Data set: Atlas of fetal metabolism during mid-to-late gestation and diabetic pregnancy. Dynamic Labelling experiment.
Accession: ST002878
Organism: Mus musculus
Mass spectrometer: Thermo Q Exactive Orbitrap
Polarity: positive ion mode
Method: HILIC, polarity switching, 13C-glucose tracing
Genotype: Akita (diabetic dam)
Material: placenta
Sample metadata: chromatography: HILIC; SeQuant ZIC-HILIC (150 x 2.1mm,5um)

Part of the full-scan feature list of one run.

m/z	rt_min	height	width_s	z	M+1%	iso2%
452.3191	14.94	2.7e3	27	-	-	-
299.2566	14.94	2.5e3	34	-	-	-
236.0805	14.94	2.4e3	48	-	-	-
300.9273	15.00	3.1e3	61	-	-	-
164.1276	15.06	4.8e3	24	-	-	-
234.0884	15.11	3.3e3	89	-	-	-
139.0862	15.11	3.1e3	211	-	-	-
168.1014	15.11	2.7e3	74	-	-	-
212.1636	15.18	3.3e3	147	-	-	-
399.1425	15.18	3.0e3	85	-	-	-
319.9369	15.18	2.8e3	31	-	-	-
132.1016	15.18	2.7e3	122	-	-	-
199.1433	15.18	2.2e3	27	-	-	-
160.9664	15.23	3.1e3	61	-	-	-
544.8037	15.23	3.1e3	161	-	-	-
357.9877	15.23	2.3e3	31	-	-	-
213.1838	15.23	2.3e3	27	-	-	-
466.8266	15.23	2.1e3	27	-	-	-
620.7895	15.23	2.0e3	28	-	-	-
203.0520	15.29	4.0e3	392	-	-	-
134.0444	15.29	2.8e3	84	-	-	-
132.0764	15.34	3.1e4	34	-	-	-
160.1327	15.34	3.0e4	54	-	-	-
204.1224	15.34	2.1e4	30	-	-	-
258.1089	15.34	7.8e3	37	-	-	-
126.0541	15.34	3.5e3	91	-	-	-
234.0640	15.34	2.8e3	24	-	-	-
305.8977	15.34	2.4e3	34	-	-	-
264.1582	15.34	2.3e3	44	-	-	-
406.2204	15.34	2.2e3	34	-	-	-
137.0454	15.40	3.6e3	38	-	-	-
212.0606	15.40	3.5e3	51	-	-	-
452.3192	15.40	3.0e3	14	-	-	-
215.0154	15.40	2.9e3	82	-	-	-
143.0698	15.40	2.9e3	85	-	-	-
129.1271	15.40	2.8e3	77	-	-	-
652.8384	15.40	2.7e3	27	-	-	-
118.0903	15.40	2.4e3	24	-	-	-
126.0217	15.40	2.4e3	20	-	-	-
146.1171	15.46	4.0e3	182	-	-	-
133.0856	15.46	2.8e3	92	-	-	-
200.1275	15.46	2.5e3	55	-	-	-
294.2050	15.46	2.1e3	24	-	-	-
101.0791	15.46	2.0e3	20	-	-	-
147.0759	15.51	5.2e3	132	-	-	-
96.0639	15.51	2.9e3	142	-	-	-
111.0917	15.57	2.8e3	24	-	-	-
156.1096	15.57	2.7e3	27	-	-	-
198.1231	15.63	2.9e3	198	-	-	-
634.8286	15.63	2.3e3	27	-	-	-
212.1168	15.63	2.3e3	30	-	-	-
421.1713	15.68	4.4e3	606	-	-	-
380.8717	15.68	3.1e3	67	-	-	-
78.9560	15.68	2.6e3	47	-	-	-
280.0954	15.74	4.4e3	473	-	-	-
391.9586	15.74	3.1e3	162	-	-	-
110.1045	15.74	2.7e3	53	-	-	-
180.1012	15.79	3.6e3	268	-	-	-
199.1433	15.79	2.9e3	76	-	-	-
453.8774	15.79	2.6e3	24	-	-	-
186.1847	15.79	2.4e3	68	-	-	-
620.7900	15.79	2.3e3	27	-	-	-
264.8883	15.79	2.2e3	30	-	-	-
149.1320	15.79	2.0e3	24	-	-	-
177.1017	15.85	1.3e4	67	-	-	-
382.8445	15.85	2.9e3	68	-	-	-
197.1165	15.85	2.9e3	95	-	-	-
187.0960	15.85	2.9e3	71	-	-	-
369.0216	15.85	2.4e3	90	-	-	-
240.1219	15.85	2.0e3	47	-	-	-
249.1842	15.85	1.9e3	23	-	-	-
212.0741	15.91	3.5e3	152	-	-	-
102.1278	15.91	2.5e3	74	-	-	-
322.8779	15.91	2.3e3	33	-	-	-
115.0865	15.91	2.2e3	27	-	-	-
158.1647	15.96	3.9e3	326	-	-	-
256.0578	15.96	3.6e3	208	-	-	-
303.2126	15.96	3.2e3	43	-	-	-
498.8470	15.96	2.2e3	33	-	-	-
149.0956	15.96	2.1e3	23	-	-	-
255.2306	16.02	2.5e3	44	-	-	-
151.0749	16.02	2.4e3	47	-	-	-
225.1839	16.07	2.0e3	23	-	-	-
202.0677	16.13	6.1e3	372	-	-	-
130.1223	16.13	2.4e3	27	-	-	-
119.0394	16.18	4.3e4	125	-	-	-
112.1161	16.24	5.3e3	148	-	-	-
283.2814	16.29	6.7e3	46	-	-	-
165.0905	16.29	2.9e3	63	-	-	-
463.1446	16.41	3.0e3	80	-	-	-
240.9296	16.41	3.0e3	83	-	-	-
108.0444	16.41	2.8e3	86	-	-	-
170.0807	16.41	2.7e3	50	-	-	-
194.1364	16.41	2.4e3	40	-	-	-
213.1226	16.46	4.1e3	205	-	-	-
264.1583	16.46	2.3e3	30	-	-	-
478.8747	16.46	2.2e3	27	-	-	-
542.8127	16.52	4.2e3	396	-	-	-
202.1068	16.52	2.6e3	13	-	-	-
200.1276	16.52	2.5e3	70	-	-	-
253.1786	16.52	2.4e3	27	-	-	-
120.0554	16.52	2.3e3	33	-	-	-
275.9770	16.52	2.1e3	27	-	-	-
406.2009	16.57	4.6e3	415	-	-	-
320.2167	16.57	3.4e3	36	-	-	-
145.0967	16.57	2.8e3	53	-	-	-
191.1635	16.57	2.6e3	80	-	-	-
399.1428	16.57	2.4e3	40	-	-	-
262.1426	16.63	2.5e3	151	-	-	-
620.7893	16.63	2.2e3	33	-	-	-
126.0547	16.68	4.3e3	162	-	-	-
212.0608	16.68	3.9e3	50	-	-	-
212.0775	16.74	6.8e3	212	-	-	-
356.8900	16.74	3.9e3	83	-	-	-
119.0394	16.79	5.3e4	33	-	-	-
112.1080	16.79	5.3e3	168	-	-	-
354.2088	16.79	2.7e3	17	-	-	-
154.1221	16.79	2.6e3	36	-	-	-
255.0964	16.85	9.5e3	46	-	-	-
440.8364	16.85	2.9e3	33	-	-	-
174.1119	16.85	2.7e3	36	-	-	-
123.0551	16.90	2.9e4	43	-	-	-
243.9357	16.90	2.8e3	40	-	-	-
454.8130	16.90	2.5e3	59	-	-	-
102.1278	16.96	2.2e3	26	-	-	-
228.1223	17.01	3.8e3	225	-	-	-
332.1839	17.01	3.0e3	162	-	-	-
209.0593	17.01	2.9e3	163	-	-	-
585.9881	17.07	3.8e3	144	-	-	-
98.9843	17.07	3.1e3	36	-	-	-
199.0957	17.07	2.8e3	89	-	-	-
178.9682	17.07	2.8e3	27	-	-	-
291.1689	17.07	2.2e3	13	-	-	-
354.9085	17.12	3.5e3	26	-	-	-
113.0960	17.12	3.3e3	56	-	-	-
110.1045	17.12	3.1e3	240	-	-	-
97.0762	17.12	3.0e3	109	-	-	-
207.1737	17.12	2.4e3	20	-	-	-
206.0663	17.18	2.9e3	49	-	-	-
96.0446	17.18	2.9e3	109	-	-	-
360.9009	17.18	2.0e3	20	-	-	-
468.8523	17.23	3.2e3	40	-	-	-
357.9250	17.23	2.7e3	20	-	-	-
168.1014	17.23	2.5e3	50	-	-	-
187.0960	17.23	2.5e3	23	-	-	-
188.1278	17.29	3.6e3	237	-	-	-
663.9643	17.29	3.4e3	227	-	-	-
138.0910	17.29	2.5e3	30	-	-	-
313.9324	17.34	3.0e3	39	-	-	-
213.1839	17.34	2.9e3	96	-	-	-
131.0812	17.34	2.8e3	30	-	-	-
223.1681	17.34	2.6e3	33	-	-	-
213.1091	17.34	2.4e3	33	-	-	-
212.0608	17.40	4.9e3	33	-	-	-
224.1269	17.40	2.8e3	92	-	-	-
103.0867	17.40	2.7e3	46	-	-	-
212.0703	17.40	2.7e3	23	-	-	-
227.2000	17.40	2.5e3	85	-	-	-
316.9116	17.40	2.3e3	16	-	-	-
375.9356	17.45	1.7e4	483	-	-	-
195.1375	17.45	3.2e3	211	-	-	-
260.9422	17.45	3.0e3	16	-	-	-
130.0319	17.45	2.4e3	30	-	-	-
454.8688	17.51	5.5e3	460	-	-	-
275.9224	17.51	2.9e3	73	-	-	-
258.9659	17.56	2.6e3	49	-	-	-
253.1787	17.56	2.4e3	23	-	-	-
379.8985	17.62	3.4e3	102	-	-	-
102.0131	17.67	6.1e4	156	-	-	-
373.9436	17.67	2.9e3	92	-	-	-
151.0749	17.67	2.7e3	89	-	-	-
392.2857	17.67	2.1e3	36	-	-	-
314.1779	17.73	3.2e3	59	-	-	-
212.1635	17.73	2.9e3	13	-	-	-
138.9629	17.73	2.8e3	56	-	-	-
594.8057	17.73	2.7e3	23	-	-	-
166.0858	17.73	2.7e3	30	-	-	-
176.0914	17.73	2.6e3	30	-	-	-
294.9172	17.73	2.4e3	73	-	-	-
193.0942	17.78	6.7e4	516	-	-	-
162.0756	17.78	4.1e3	533	-	-	-
298.9217	17.78	2.9e3	146	-	-	-
151.0861	17.78	2.0e3	33	-	-	-
438.8393	17.84	1.6e4	556	-	-	-
150.1121	17.84	5.1e3	536	-	-	-
354.2086	17.84	3.7e3	85	-	-	-
418.8912	17.84	3.3e3	280	-	-	-
213.1226	17.84	3.1e3	89	-	-	-
432.8861	17.84	2.9e3	96	-	-	-
242.9064	17.84	2.6e3	30	-	-	-
138.0909	17.84	2.6e3	65	-	-	-
151.0497	17.84	2.5e3	39	-	-	-
113.1154	17.89	5.3e4	121	-	-	-
193.1580	17.89	3.5e3	212	-	-	-
156.1095	17.89	2.8e3	33	-	-	-
353.9196	17.95	6.1e3	388	-	-	-
112.0755	17.95	5.5e3	13	-	-	-
264.1582	17.95	2.5e3	26	-	-	-
171.1007	18.00	4.2e3	253	-	-	-
377.9325	18.00	2.9e3	62	-	-	-
